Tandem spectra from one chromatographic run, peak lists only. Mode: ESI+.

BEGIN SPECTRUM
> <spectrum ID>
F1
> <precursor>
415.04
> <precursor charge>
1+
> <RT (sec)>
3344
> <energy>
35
#m/z	Height
327.07	100
344.56	10
387.18	5
396.01	9
397.07	16
END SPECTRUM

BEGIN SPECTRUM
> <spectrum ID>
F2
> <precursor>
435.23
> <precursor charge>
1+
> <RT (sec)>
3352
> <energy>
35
#m/z	Height
183.05	40
320.91	13
323.00	35
340.96	12
378.26	49
379.32	100
389.02	14
415.17	14
416.36	20
417.11	80
END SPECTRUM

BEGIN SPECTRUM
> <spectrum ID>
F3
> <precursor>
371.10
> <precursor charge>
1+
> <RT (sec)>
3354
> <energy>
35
#m/z	Height
129.06	5
258.68	6
283.09	5
325.08	5
330.03	5
335.41	15
353.12	88
355.04	100
END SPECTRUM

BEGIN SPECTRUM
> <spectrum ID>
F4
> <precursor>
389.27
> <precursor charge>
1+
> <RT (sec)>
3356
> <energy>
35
#m/z	Height
271.25	11
294.88	15
317.16	8
335.29	28
347.80	9
353.21	81
369.04	6
370.48	14
371.19	100
372.09	7
END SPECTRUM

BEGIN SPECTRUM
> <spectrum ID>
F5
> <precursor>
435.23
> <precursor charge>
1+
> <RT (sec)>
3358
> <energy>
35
#m/z	Height
183.03	44
320.95	19
322.93	22
341.05	15
375.14	14
378.22	44
379.32	100
393.93	15
416.40	19
417.04	83
END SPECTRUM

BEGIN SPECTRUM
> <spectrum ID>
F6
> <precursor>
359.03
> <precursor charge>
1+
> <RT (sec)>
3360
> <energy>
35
#m/z	Height
268.01	7
269.02	17
269.98	21
271.05	10
287.50	8
313.30	6
315.08	8
327.14	15
340.34	33
341.01	100
END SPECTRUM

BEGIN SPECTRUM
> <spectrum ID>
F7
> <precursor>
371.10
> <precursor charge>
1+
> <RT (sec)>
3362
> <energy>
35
#m/z	Height
128.97	6
259.14	9
277.01	6
282.11	6
329.30	5
335.36	6
352.33	8
353.14	54
354.42	6
355.07	100
END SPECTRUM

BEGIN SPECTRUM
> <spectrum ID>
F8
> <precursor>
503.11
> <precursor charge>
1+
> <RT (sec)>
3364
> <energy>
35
#m/z	Height
221.07	6
281.02	100
298.63	6
341.18	10
415.10	22
443.86	9
457.08	5
466.79	7
484.30	13
485.11	24
END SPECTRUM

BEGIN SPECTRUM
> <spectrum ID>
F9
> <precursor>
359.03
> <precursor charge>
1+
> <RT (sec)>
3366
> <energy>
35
#m/z	Height
268.25	7
269.22	12
270.06	18
271.02	8
314.80	6
317.67	6
326.99	8
338.69	4
341.04	100
343.18	5
END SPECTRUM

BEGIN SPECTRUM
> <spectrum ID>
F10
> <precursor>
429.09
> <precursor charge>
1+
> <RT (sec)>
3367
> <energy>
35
#m/z	Height
319.03	5
341.07	100
358.21	6
358.83	7
410.45	5
411.13	7
END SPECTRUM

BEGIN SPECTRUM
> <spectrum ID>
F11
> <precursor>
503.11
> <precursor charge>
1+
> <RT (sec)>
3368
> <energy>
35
#m/z	Height
221.05	9
281.06	100
341.10	13
415.10	31
443.94	6
459.38	5
467.24	5
482.39	5
484.41	13
485.21	24
END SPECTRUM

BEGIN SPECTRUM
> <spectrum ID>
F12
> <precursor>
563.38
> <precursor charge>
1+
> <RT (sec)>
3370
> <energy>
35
#m/z	Height
401.06	14
429.39	14
445.21	12
449.18	17
475.02	21
504.02	23
505.51	39
527.13	26
544.95	100
546.20	24
END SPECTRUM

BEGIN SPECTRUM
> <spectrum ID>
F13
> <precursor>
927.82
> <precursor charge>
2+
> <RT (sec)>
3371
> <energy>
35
#m/z	Height
812.87	41
903.99	50
909.02	70
909.83	35
968.33	40
996.92	44
1015.24	35
1158.04	50
1201.28	100
1202.03	36
END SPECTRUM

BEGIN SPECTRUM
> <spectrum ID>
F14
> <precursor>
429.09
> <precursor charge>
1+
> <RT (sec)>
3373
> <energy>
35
#m/z	Height
318.91	4
341.08	100
358.64	11
411.03	10
END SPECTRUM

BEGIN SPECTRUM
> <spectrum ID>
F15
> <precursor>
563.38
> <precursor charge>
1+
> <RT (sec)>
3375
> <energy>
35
#m/z	Height
449.11	35
475.15	41
487.51	35
503.35	33
504.09	31
505.37	50
526.98	46
543.04	30
545.00	100
545.95	30
END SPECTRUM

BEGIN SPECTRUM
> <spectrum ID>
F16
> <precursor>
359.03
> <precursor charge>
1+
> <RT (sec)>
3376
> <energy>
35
#m/z	Height
269.04	11
270.04	19
270.97	10
285.17	6
318.11	6
323.05	6
326.93	6
340.33	16
341.06	100
358.72	6
END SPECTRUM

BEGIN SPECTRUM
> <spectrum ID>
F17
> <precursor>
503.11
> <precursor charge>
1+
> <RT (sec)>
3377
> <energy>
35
#m/z	Height
221.15	9
281.01	100
341.12	12
409.03	5
415.12	29
444.08	8
461.84	4
483.02	5
484.35	16
485.11	23
END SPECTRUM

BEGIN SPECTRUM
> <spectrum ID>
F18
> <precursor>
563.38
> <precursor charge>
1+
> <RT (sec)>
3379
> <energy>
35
#m/z	Height
331.28	41
371.31	42
475.10	51
487.43	91
505.33	75
516.96	65
527.00	53
544.93	100
545.58	64
546.38	42
END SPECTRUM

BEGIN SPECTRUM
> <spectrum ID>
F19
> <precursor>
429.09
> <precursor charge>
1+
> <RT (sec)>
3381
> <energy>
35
#m/z	Height
319.03	4
341.00	100
358.53	9
410.25	5
411.02	7
END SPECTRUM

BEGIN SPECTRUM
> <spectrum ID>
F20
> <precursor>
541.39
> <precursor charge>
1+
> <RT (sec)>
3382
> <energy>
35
#m/z	Height
175.08	19
233.03	33
290.97	19
348.93	12
426.97	23
481.86	22
505.18	12
521.23	17
523.05	100
524.10	32
END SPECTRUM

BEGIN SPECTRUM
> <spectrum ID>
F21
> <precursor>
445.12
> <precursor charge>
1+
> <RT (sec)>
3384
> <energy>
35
#m/z	Height
341.07	24
351.03	5
385.20	5
386.05	4
403.89	6
409.10	7
425.30	4
426.37	9
427.08	29
428.97	100
END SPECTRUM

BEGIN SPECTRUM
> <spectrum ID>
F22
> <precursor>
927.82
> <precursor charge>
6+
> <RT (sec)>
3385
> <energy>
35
#m/z	Height
780.30	54
882.57	74
898.31	56
908.89	51
910.45	51
1001.49	57
1006.45	49
1157.90	67
1170.55	59
1201.29	100
END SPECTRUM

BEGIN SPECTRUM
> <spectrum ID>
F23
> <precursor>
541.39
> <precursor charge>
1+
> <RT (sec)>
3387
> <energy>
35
#m/z	Height
174.53	16
233.10	59
290.96	44
348.88	18
427.07	25
447.22	24
481.98	20
497.07	21
523.03	100
524.04	18
END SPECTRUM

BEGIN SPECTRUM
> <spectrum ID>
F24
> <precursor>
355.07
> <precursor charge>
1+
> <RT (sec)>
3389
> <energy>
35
#m/z	Height
267.00	100
284.91	15
339.16	4
END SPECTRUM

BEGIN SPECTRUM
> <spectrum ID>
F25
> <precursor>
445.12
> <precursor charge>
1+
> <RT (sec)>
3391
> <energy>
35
#m/z	Height
341.10	17
386.03	5
426.45	6
427.10	16
429.10	100
END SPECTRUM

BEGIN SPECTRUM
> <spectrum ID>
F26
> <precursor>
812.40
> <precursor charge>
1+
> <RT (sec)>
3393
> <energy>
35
#m/z	Height
697.88	15
701.54	27
752.59	39
753.31	20
765.95	20
767.60	20
773.81	32
775.99	18
794.11	100
795.12	28
END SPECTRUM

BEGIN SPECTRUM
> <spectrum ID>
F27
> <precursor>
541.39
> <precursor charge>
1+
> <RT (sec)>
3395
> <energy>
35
#m/z	Height
175.13	39
232.30	18
233.17	37
291.09	36
427.13	19
481.84	25
495.12	17
505.14	17
522.96	100
524.08	33
END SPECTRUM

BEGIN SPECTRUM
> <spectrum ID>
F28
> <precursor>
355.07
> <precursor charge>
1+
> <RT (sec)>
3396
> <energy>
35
#m/z	Height
266.98	100
285.03	11
336.84	6
339.14	4
END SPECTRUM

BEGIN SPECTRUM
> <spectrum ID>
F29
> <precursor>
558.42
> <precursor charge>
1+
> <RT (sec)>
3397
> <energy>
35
#m/z	Height
232.89	9
290.35	4
291.10	5
348.88	6
443.98	5
463.92	5
464.97	6
498.99	9
540.44	30
541.26	100
END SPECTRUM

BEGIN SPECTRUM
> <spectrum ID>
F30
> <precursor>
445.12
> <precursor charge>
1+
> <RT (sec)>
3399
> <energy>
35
#m/z	Height
341.05	15
351.01	7
386.02	6
409.16	6
426.98	31
429.00	100
END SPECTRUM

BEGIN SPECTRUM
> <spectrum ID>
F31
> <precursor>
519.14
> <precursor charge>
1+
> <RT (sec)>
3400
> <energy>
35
#m/z	Height
280.98	33
405.27	23
459.88	17
472.77	16
477.13	15
478.05	18
483.13	15
499.04	14
500.91	100
503.11	15
END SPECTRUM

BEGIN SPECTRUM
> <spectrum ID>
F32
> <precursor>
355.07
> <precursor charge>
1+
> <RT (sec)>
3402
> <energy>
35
#m/z	Height
267.03	100
284.88	15
339.16	4
END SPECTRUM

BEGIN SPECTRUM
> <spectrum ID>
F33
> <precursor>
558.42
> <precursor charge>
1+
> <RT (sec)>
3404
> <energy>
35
#m/z	Height
233.04	6
290.79	7
348.95	7
498.95	5
539.85	12
541.13	100
END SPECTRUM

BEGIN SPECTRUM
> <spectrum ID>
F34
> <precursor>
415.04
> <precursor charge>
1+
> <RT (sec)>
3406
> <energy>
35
#m/z	Height
326.94	100
344.63	12
396.17	8
397.11	15
END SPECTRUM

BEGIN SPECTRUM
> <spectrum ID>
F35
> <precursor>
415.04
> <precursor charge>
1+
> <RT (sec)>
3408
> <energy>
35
#m/z	Height
327.03	100
344.91	8
395.35	4
396.40	10
397.17	15
END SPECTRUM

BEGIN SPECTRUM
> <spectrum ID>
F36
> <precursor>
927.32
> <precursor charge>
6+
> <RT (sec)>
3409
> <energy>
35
#m/z	Height
812.66	60
854.39	71
867.94	85
881.09	90
908.90	93
913.21	62
972.56	60
1000.23	87
1004.61	90
1196.92	100
END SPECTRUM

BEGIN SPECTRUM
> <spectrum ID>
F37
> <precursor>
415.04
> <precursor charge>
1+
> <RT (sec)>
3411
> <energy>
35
#m/z	Height
321.12	5
326.97	100
344.24	4
344.98	8
396.45	11
397.21	10
END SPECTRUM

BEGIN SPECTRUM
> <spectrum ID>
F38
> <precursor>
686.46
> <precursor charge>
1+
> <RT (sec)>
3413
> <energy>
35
#m/z	Height
571.93	5
626.86	11
668.45	100
END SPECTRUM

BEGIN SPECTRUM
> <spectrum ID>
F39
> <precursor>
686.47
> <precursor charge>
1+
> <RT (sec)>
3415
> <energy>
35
#m/z	Height
571.99	4
626.98	6
667.95	18
668.55	100
END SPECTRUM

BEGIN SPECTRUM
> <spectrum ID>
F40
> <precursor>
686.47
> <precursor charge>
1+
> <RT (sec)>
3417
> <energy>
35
#m/z	Height
511.15	8
571.96	7
626.44	5
627.05	9
668.45	100
END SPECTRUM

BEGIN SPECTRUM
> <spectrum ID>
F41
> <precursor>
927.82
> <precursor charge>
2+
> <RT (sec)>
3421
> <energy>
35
#m/z	Height
759.26	39
813.05	46
882.50	52
903.97	100
909.30	56
973.08	39
1033.97	35
1099.85	38
1198.77	36
1201.25	65
END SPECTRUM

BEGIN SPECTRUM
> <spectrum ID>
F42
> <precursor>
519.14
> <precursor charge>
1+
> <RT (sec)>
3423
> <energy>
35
#m/z	Height
281.04	81
405.19	25
424.92	36
459.48	27
477.86	54
483.02	36
498.94	23
500.46	69
501.18	100
503.07	20
END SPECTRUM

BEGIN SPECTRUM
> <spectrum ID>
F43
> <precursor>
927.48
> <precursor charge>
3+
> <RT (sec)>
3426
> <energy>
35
#m/z	Height
813.24	32
854.18	27
867.13	32
871.03	28
900.47	91
908.92	54
909.70	28
952.36	100
1110.29	28
1201.47	26
END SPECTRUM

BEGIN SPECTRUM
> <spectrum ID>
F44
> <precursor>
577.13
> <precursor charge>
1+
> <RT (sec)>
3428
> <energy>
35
#m/z	Height
221.09	31
281.05	21
355.09	28
429.51	22
463.19	32
487.43	32
518.01	22
541.05	24
558.38	34
559.09	100
END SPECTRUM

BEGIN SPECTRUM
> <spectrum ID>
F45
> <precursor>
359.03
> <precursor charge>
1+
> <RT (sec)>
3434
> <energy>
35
#m/z	Height
268.09	5
269.03	13
270.12	20
271.09	5
287.02	4
317.91	5
327.03	5
331.22	5
340.96	100
END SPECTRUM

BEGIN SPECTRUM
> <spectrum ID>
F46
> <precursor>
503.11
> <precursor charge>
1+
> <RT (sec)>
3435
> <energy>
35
#m/z	Height
221.01	7
281.06	100
298.46	7
341.08	13
409.24	9
415.15	35
466.99	7
483.29	6
484.28	6
485.16	21
END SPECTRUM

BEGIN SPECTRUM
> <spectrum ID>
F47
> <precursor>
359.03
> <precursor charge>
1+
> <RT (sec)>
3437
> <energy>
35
#m/z	Height
269.12	16
270.05	23
271.11	13
287.21	6
323.01	7
326.94	11
331.14	6
340.36	26
341.06	100
358.77	6
END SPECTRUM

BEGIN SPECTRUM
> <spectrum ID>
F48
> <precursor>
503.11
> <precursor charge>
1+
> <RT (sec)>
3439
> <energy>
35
#m/z	Height
221.09	8
281.12	100
298.43	7
341.10	8
415.05	31
443.91	5
467.14	5
483.16	5
484.31	9
485.17	21
END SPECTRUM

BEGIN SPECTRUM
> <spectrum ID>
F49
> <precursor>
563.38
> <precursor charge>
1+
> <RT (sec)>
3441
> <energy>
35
#m/z	Height
331.21	35
371.35	44
429.39	52
445.29	26
475.09	28
487.40	50
503.78	29
505.57	56
544.97	100
546.30	36
END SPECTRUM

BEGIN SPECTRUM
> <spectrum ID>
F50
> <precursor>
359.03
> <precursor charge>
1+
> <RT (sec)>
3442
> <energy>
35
#m/z	Height
268.31	9
269.14	16
270.07	23
271.10	9
299.04	5
315.06	6
327.10	19
340.45	26
341.09	100
342.35	6
END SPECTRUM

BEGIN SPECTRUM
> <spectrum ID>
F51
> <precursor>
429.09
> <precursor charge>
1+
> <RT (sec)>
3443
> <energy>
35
#m/z	Height
318.97	5
341.00	100
358.63	7
411.16	6
END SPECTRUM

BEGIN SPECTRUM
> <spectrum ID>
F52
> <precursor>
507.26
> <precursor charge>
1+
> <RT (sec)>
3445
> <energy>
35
#m/z	Height
255.02	77
282.84	15
285.15	16
393.16	11
448.04	14
450.40	57
451.40	100
465.99	13
471.06	13
489.04	83
END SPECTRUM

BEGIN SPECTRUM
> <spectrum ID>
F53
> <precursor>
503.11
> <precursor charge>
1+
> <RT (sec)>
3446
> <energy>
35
#m/z	Height
221.10	9
281.12	100
298.78	6
340.93	12
389.17	5
409.13	5
415.07	25
467.23	4
483.96	7
485.08	24
END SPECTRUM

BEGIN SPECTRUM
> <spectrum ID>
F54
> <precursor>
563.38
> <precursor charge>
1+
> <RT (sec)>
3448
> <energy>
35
#m/z	Height
371.31	53
429.22	69
430.28	30
445.30	36
449.27	33
487.39	86
503.93	35
505.40	79
506.60	30
544.99	100
END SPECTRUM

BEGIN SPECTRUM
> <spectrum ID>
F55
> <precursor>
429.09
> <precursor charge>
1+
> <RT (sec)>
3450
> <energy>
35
#m/z	Height
319.06	5
341.05	100
358.56	7
411.12	6
END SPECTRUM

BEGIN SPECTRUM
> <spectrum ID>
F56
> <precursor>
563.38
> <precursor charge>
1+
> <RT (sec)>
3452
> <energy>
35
#m/z	Height
331.23	48
371.26	53
429.30	80
445.44	37
475.00	41
487.45	85
503.98	39
505.32	100
544.79	73
545.46	62
END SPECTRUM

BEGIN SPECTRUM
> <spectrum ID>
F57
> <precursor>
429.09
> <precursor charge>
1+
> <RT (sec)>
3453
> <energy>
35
#m/z	Height
318.87	5
341.13	100
358.13	5
358.78	6
411.25	4
END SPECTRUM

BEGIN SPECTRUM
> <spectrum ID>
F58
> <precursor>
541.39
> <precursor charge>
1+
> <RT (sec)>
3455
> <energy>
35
#m/z	Height
174.90	35
233.08	51
290.51	21
348.98	19
427.04	48
447.05	23
497.11	20
503.29	24
505.17	30
523.10	100
END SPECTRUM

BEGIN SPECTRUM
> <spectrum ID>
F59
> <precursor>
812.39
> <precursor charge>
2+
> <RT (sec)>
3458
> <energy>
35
#m/z	Height
538.37	55
663.59	50
701.48	100
705.55	39
752.63	39
793.81	76
961.52	72
1086.46	44
1149.59	97
1449.40	51
END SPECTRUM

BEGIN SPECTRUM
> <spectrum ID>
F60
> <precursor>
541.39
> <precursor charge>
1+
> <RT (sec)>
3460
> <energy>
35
#m/z	Height
175.06	86
232.90	87
290.86	69
427.34	33
494.98	28
497.16	58
505.27	57
521.26	29
522.64	100
523.39	98
END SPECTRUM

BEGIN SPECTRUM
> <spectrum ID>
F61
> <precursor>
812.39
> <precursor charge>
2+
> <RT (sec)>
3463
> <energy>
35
#m/z	Height
409.20	31
538.41	57
701.37	100
790.91	30
794.35	30
923.53	51
961.49	44
1149.57	52
1215.54	36
1378.65	29
END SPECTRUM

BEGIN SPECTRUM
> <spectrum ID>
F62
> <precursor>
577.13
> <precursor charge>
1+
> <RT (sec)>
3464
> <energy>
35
#m/z	Height
220.92	31
281.09	32
355.10	43
387.25	19
463.30	26
487.57	32
531.08	26
548.96	33
558.19	47
559.16	100
END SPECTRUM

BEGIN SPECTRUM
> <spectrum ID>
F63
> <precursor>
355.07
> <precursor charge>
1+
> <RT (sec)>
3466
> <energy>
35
#m/z	Height
266.99	100
285.03	12
337.23	4
339.06	4
END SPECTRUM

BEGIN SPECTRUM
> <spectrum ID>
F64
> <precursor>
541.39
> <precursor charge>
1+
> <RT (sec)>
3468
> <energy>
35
#m/z	Height
175.10	50
233.11	50
290.28	20
291.03	28
349.05	26
407.27	18
505.10	22
522.47	33
523.21	100
524.09	32
END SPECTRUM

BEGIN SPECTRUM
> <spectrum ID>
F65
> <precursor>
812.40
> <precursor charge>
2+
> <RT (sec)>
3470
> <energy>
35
#m/z	Height
409.28	46
538.44	55
701.43	100
705.57	37
923.41	64
924.36	34
961.62	46
1086.31	40
1149.67	49
1449.52	41
END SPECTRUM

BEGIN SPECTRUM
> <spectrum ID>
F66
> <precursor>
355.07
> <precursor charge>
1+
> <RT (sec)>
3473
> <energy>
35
#m/z	Height
267.00	100
284.94	16
337.14	6
END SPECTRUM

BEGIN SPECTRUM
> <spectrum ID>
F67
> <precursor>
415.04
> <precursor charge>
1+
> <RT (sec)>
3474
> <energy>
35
#m/z	Height
326.97	100
344.73	11
396.23	8
397.18	15
399.19	5
END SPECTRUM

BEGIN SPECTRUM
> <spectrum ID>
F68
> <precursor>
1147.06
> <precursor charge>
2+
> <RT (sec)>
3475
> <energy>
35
#m/z	Height
594.53	29
808.51	29
1039.85	24
1104.58	31
1119.88	28
1128.17	35
1129.05	39
1267.72	47
1414.67	31
1588.74	100
END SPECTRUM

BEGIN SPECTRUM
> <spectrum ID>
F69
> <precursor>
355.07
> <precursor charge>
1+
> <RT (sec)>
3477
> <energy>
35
#m/z	Height
267.00	100
284.85	14
337.02	6
339.00	4
END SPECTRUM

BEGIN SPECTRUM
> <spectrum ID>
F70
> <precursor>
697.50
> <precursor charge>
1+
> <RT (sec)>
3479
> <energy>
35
#m/z	Height
471.27	19
527.35	20
528.39	22
567.19	16
653.42	17
661.34	15
678.40	27
679.40	100
680.30	35
681.26	14
END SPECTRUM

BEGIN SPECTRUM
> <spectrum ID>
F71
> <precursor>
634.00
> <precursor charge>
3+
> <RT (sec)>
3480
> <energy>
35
#m/z	Height
351.32	31
432.85	50
468.20	65
468.93	32
483.07	75
615.27	100
616.44	77
694.61	36
935.49	39
964.49	49
END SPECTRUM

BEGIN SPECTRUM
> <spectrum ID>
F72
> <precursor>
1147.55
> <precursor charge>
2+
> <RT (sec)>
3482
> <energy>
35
#m/z	Height
808.55	100
907.40	75
1128.73	97
1129.63	46
1267.72	64
1501.56	42
1588.68	79
1589.75	94
1781.05	42
1789.96	34
END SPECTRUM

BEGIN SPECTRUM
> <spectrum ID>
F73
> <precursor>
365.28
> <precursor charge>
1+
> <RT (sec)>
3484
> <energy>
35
#m/z	Height
126.11	15
147.17	7
262.17	91
307.25	100
321.19	8
329.22	11
337.30	10
346.48	11
347.19	49
348.10	11
END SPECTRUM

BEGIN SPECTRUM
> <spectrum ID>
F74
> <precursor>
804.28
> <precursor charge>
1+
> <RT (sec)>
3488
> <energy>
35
#m/z	Height
604.27	83
605.39	26
618.33	100
619.44	30
632.29	38
633.31	25
634.37	100
635.41	46
785.25	28
786.45	19
END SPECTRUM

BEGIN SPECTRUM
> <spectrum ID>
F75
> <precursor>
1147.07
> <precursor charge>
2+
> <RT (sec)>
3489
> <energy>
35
#m/z	Height
594.47	45
808.40	52
907.55	44
1101.44	64
1113.52	44
1129.30	100
1211.41	71
1266.24	44
1267.76	67
1588.93	88
END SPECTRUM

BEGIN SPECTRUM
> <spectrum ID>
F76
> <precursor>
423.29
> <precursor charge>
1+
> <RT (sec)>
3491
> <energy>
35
#m/z	Height
240.22	100
404.38	4
405.30	8
END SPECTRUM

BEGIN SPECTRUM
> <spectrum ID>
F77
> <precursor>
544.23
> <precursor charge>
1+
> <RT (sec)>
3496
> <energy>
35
#m/z	Height
305.79	6
306.47	8
356.21	40
357.21	100
358.24	81
359.15	16
373.34	10
524.71	6
525.35	20
526.26	26
END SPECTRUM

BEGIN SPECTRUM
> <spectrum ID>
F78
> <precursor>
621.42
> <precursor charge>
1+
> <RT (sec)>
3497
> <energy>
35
#m/z	Height
331.27	37
371.34	29
387.30	28
389.32	46
429.36	56
447.45	42
487.39	63
505.34	57
545.36	76
563.41	100
END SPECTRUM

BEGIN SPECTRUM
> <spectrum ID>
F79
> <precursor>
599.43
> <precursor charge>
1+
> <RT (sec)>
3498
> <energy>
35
#m/z	Height
175.09	33
233.05	100
290.36	11
291.05	82
309.10	12
348.29	10
348.97	62
407.08	30
464.95	16
541.14	14
END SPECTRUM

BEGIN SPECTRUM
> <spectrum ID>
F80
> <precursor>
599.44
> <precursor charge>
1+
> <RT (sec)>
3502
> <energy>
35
#m/z	Height
174.88	51
232.45	20
233.15	100
290.30	17
290.96	82
309.29	11
348.90	71
407.08	35
464.97	15
541.19	15
END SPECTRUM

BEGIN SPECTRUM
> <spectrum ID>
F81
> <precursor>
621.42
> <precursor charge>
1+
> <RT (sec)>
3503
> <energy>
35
#m/z	Height
331.33	46
371.36	34
387.29	33
389.26	35
429.34	79
445.35	33
487.37	100
545.49	99
563.41	59
603.46	36
END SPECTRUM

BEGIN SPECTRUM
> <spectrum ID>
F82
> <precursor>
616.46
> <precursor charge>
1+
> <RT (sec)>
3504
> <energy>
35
#m/z	Height
233.11	9
291.08	9
349.07	9
406.97	6
598.60	13
599.26	100
END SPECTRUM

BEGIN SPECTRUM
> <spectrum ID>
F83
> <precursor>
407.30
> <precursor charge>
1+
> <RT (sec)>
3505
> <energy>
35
#m/z	Height
351.33	7
361.08	8
375.85	17
376.46	100
378.22	6
379.24	13
387.17	13
388.28	23
389.38	34
391.05	8
END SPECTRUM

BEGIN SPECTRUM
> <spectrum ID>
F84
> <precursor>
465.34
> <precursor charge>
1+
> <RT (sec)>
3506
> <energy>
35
#m/z	Height
376.22	15
409.18	15
419.36	17
420.85	19
429.31	28
437.21	44
446.59	39
447.28	100
448.28	22
455.94	18
END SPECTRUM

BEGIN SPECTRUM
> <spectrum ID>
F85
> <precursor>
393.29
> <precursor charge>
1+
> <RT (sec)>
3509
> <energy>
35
#m/z	Height
376.32	100
END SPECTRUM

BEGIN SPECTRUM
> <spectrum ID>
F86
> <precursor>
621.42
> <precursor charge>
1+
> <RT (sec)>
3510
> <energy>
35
#m/z	Height
331.25	26
371.31	26
389.40	23
429.31	44
445.36	26
487.36	72
545.42	66
563.37	100
564.43	28
603.42	37
END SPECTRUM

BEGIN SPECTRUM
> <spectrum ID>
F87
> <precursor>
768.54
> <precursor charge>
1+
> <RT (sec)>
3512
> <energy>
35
#m/z	Height
469.97	25
547.38	15
649.40	13
691.62	17
707.85	15
732.76	24
733.42	23
736.57	21
749.82	100
750.70	59
END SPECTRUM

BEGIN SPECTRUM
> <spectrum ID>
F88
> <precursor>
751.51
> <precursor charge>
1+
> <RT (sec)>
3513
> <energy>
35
#m/z	Height
293.36	4
302.11	10
376.33	100
733.23	11
END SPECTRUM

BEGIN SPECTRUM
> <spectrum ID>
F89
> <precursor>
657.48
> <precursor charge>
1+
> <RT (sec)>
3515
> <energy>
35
#m/z	Height
232.29	18
233.03	100
291.05	91
348.31	17
349.09	64
367.09	14
407.05	53
465.08	21
523.04	14
639.24	14
END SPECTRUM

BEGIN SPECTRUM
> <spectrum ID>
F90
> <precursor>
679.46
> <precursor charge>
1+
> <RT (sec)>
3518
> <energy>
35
#m/z	Height
331.33	39
389.27	38
429.37	38
445.36	34
447.33	34
487.43	77
505.44	33
545.45	100
603.47	97
621.51	65
END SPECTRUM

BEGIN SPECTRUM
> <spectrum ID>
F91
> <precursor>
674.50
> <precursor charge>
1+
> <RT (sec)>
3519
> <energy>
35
#m/z	Height
232.95	7
291.01	9
348.80	9
407.16	5
657.11	100
END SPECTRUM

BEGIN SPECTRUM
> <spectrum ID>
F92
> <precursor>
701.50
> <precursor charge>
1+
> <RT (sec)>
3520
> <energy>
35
#m/z	Height
218.80	28
233.07	26
290.87	23
567.30	18
657.47	100
658.65	24
665.65	30
673.37	31
683.23	95
684.40	46
END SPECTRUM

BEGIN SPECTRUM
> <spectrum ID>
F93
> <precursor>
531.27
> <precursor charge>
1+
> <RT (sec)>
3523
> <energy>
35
#m/z	Height
205.14	9
220.20	38
235.21	97
237.19	15
243.02	36
261.11	16
279.10	10
307.08	57
397.20	31
411.17	100
END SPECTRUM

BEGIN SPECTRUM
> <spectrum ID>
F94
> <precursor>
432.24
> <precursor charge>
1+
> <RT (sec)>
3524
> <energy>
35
#m/z	Height
415.11	100
END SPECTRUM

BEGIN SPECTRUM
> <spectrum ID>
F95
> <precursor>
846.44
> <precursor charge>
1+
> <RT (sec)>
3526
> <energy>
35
#m/z	Height
410.58	44
617.61	73
629.28	58
673.57	40
720.36	51
782.16	43
798.22	55
809.82	72
819.69	66
827.98	100
END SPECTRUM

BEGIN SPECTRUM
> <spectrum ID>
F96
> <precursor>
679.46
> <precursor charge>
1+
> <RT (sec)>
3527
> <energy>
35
#m/z	Height
331.20	34
389.38	54
429.34	46
487.54	62
492.41	99
493.43	57
545.31	84
546.62	36
603.56	89
621.51	100
END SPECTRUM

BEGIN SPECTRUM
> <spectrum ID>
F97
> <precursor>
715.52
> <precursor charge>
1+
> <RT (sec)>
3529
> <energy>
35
#m/z	Height
232.96	100
290.49	31
291.13	76
349.07	77
407.02	77
464.59	22
465.30	38
581.09	22
657.12	23
696.65	23
END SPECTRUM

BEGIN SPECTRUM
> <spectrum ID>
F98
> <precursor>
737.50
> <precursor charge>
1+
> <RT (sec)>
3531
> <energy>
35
#m/z	Height
389.39	40
447.44	34
487.34	55
503.35	34
545.46	94
563.49	31
603.54	100
661.56	87
679.59	87
737.65	41
END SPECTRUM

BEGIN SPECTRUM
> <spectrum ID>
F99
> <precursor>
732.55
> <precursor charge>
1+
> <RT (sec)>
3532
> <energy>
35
#m/z	Height
233.24	4
290.86	10
349.00	9
407.02	9
464.87	7
522.89	4
715.20	100
END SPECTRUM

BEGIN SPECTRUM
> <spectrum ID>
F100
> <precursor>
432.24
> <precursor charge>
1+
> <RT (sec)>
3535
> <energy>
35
#m/z	Height
414.49	23
415.28	100
END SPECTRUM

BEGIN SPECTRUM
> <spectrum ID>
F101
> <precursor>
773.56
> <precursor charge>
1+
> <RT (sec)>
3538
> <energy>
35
#m/z	Height
232.95	66
290.96	100
349.11	81
406.35	15
406.98	66
464.99	44
523.37	15
581.27	18
715.51	14
755.09	17
END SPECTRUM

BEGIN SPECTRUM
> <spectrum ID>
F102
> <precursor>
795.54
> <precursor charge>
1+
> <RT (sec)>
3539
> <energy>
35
#m/z	Height
331.25	31
389.14	42
487.36	37
545.47	63
603.46	79
661.55	100
719.59	86
720.68	36
737.51	57
795.66	79
END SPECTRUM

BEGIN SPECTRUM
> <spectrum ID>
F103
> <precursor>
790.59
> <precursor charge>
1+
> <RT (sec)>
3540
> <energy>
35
#m/z	Height
232.97	7
290.95	11
348.85	13
406.98	8
465.06	7
523.00	6
772.54	15
773.33	100
END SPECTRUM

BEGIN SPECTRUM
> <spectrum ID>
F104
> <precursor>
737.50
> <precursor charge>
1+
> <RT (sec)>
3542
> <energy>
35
#m/z	Height
331.32	35
429.50	41
487.46	35
503.39	49
545.41	93
603.69	100
604.59	33
661.56	83
679.55	93
737.60	46
END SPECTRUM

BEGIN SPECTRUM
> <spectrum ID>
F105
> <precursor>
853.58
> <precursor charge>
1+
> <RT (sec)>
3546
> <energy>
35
#m/z	Height
545.46	32
563.50	21
603.53	46
661.51	61
677.62	26
719.47	68
777.67	44
778.69	25
795.57	36
853.65	100
END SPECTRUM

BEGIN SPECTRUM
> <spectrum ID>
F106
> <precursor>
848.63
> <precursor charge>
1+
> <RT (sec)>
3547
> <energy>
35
#m/z	Height
290.82	6
348.79	8
407.13	5
522.85	5
831.18	100
END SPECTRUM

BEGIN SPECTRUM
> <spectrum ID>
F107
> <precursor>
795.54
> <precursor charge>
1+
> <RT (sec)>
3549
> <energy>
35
#m/z	Height
331.19	62
545.51	35
603.46	87
604.58	42
661.55	65
662.45	39
719.59	88
720.64	39
737.67	100
795.69	84
END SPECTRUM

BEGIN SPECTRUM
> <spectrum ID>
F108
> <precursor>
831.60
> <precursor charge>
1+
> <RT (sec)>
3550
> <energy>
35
#m/z	Height
290.96	100
406.95	33
407.59	53
465.30	98
560.72	51
626.89	27
753.83	51
755.35	55
756.66	77
814.21	30
END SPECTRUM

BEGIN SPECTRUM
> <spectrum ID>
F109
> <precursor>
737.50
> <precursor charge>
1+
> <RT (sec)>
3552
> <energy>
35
#m/z	Height
487.59	57
503.39	32
505.15	36
545.47	100
603.42	79
604.44	35
661.68	74
662.75	34
679.80	64
737.67	54
END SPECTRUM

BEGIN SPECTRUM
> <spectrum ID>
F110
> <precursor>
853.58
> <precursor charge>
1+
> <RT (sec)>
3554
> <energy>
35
#m/z	Height
545.62	38
619.59	36
661.62	78
662.56	30
679.62	31
719.79	59
777.65	55
795.64	80
796.69	38
853.78	100
END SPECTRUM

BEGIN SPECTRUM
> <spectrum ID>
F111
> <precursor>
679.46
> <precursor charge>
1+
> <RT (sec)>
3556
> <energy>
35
#m/z	Height
389.38	59
429.26	42
487.49	100
545.50	60
563.03	29
564.21	33
603.51	94
621.54	58
661.66	38
679.75	28
END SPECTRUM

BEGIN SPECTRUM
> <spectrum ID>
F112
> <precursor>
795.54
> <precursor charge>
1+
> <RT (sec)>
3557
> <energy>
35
#m/z	Height
331.24	47
545.43	34
561.42	31
603.40	71
661.59	100
677.55	32
719.52	95
737.29	36
738.63	36
795.65	60
END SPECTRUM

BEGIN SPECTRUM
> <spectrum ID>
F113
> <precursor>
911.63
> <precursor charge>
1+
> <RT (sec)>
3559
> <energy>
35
#m/z	Height
389.30	21
603.52	27
661.49	32
719.54	56
737.67	18
777.71	57
793.62	20
835.69	42
853.51	23
911.81	100
END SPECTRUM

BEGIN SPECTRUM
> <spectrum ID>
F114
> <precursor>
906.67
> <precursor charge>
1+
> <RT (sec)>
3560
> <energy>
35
#m/z	Height
291.21	4
425.48	9
465.16	8
465.78	5
508.70	5
523.07	7
581.16	8
637.99	10
755.38	13
889.21	100
END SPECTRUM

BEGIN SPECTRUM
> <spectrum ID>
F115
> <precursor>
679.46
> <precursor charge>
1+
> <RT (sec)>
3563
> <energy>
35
#m/z	Height
331.23	38
389.56	30
429.32	41
445.39	38
447.14	33
487.38	92
505.55	47
545.52	100
603.52	69
621.42	69
END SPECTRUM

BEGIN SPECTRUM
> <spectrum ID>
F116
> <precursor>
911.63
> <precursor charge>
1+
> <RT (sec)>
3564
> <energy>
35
#m/z	Height
661.64	42
662.61	18
719.66	33
720.52	17
777.65	29
778.64	18
835.51	36
853.89	56
854.81	17
911.78	100
END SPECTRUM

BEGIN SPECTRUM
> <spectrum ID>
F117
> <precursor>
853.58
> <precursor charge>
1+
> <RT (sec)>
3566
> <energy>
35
#m/z	Height
545.40	34
603.48	69
660.96	28
661.75	75
677.59	26
679.49	21
719.65	73
777.60	36
795.84	27
853.87	100
END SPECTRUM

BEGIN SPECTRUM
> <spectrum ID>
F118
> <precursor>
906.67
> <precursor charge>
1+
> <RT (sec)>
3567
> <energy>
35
#m/z	Height
290.82	8
362.49	6
407.20	8
464.82	31
579.72	4
581.03	16
773.77	17
889.41	100
END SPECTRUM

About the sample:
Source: Homo sapiens
Instrument: Thermo LTQ XL
This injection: fraction: gel slice C; material: sweat; method: gel loaded with 2ug_Protein; treatment: exercise on treadmill; chromatography: Reversed phase; Easy-Spray PepMap 50µm x 150µm, 100Å, 2µm
Title: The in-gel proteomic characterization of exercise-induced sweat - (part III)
